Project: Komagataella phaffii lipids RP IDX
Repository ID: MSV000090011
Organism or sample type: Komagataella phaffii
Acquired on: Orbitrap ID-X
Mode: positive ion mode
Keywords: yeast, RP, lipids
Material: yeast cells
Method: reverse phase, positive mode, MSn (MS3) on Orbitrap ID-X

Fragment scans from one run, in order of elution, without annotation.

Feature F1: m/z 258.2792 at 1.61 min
tall	90.081
short	240.171 / 88.092 / 241.169 / 215.173

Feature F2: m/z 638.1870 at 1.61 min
tall	621.249
medium	577.117
short	193.045 / 620.891 / 622.270 / 148.959

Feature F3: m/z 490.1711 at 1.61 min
tall	473.249
medium	429.159
short	472.827 / 385.106

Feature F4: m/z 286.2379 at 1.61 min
tall	226.224
medium	286.239
short	58.966 / 180.159 / 208.223 / 181.164 / 251.109 / 227.219 / 163.026 / 269.081 / 198.080 / 127.080 / 111.079 / 121.071 / 81.013

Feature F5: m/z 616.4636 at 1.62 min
tall	175.120 / 233.205 / 599.516 / 291.099 / 101.008
medium	349.216 / 133.081 / 599.181 / 89.011 / 446.118 / 231.081 / 480.889 / 80.980 / 570.136
short	445.345 / 174.022 / 524.279 / 581.518 / 418.803 / 250.969 / 417.309 / 202.216

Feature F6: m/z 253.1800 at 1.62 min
tall	236.245 / 208.188 / 207.052 / 87.005 / 194.009
medium	237.174 / 152.079 / 209.082 / 69.066 / 133.151 / 95.056 / 219.215 / 121.054 / 103.123 / 89.099 / 85.096 / 83.030 / 125.131 / 201.115 / 218.158 / 117.089 / 191.211

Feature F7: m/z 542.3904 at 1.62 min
tall	101.081
medium	525.488 / 175.125 / 159.061
short	507.537 / 292.753 / 299.086 / 116.994 / 226.194 / 217.088 / 447.185 / 329.096 / 320.891 / 207.131 / 262.987 / 463.005 / 333.200 / 351.200 / 131.079 / 495.772 / 157.963 / 408.848

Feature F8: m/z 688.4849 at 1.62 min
tall	671.524
medium	670.683 / 670.302 / 567.335
short	653.511 / 343.088 / 463.328 / 287.098 / 421.309 / 233.160 / 595.273 / 467.871 / 363.385 / 372.689 / 304.952 / 477.165 / 291.045 / 537.817 / 430.941 / 642.919 / 443.338 / 604.501

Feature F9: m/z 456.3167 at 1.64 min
tall	439.195 / 229.112
medium	188.987 / 289.197 / 228.066 / 131.027 / 227.049 / 212.056 / 101.112 / 184.952
short	89.091 / 245.169 / 327.078 / 360.977 / 239.055 / 114.955 / 397.285 / 102.986 / 259.197 / 421.162 / 233.006 / 69.056

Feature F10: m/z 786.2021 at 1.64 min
tall	769.205
medium	193.145
short	769.605 / 770.183 / 258.320 / 537.210 / 148.950 / 183.972 / 293.181

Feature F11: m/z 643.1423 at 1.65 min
tall	430.176 / 429.165
medium	396.227 / 208.043 / 352.917 / 423.056 / 454.221 / 389.090 / 400.091 / 369.062 / 416.427 / 229.203 / 226.878 / 130.828 / 291.222 / 416.114 / 419.402 / 284.734 / 279.116 / 625.299 / 574.477 / 256.238

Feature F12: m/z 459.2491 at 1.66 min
tall	119.101
medium	415.279 / 135.125
short	425.262 / 150.947 / 281.117 / 132.953 / 355.369 / 369.068 / 271.144 / 442.078 / 415.866
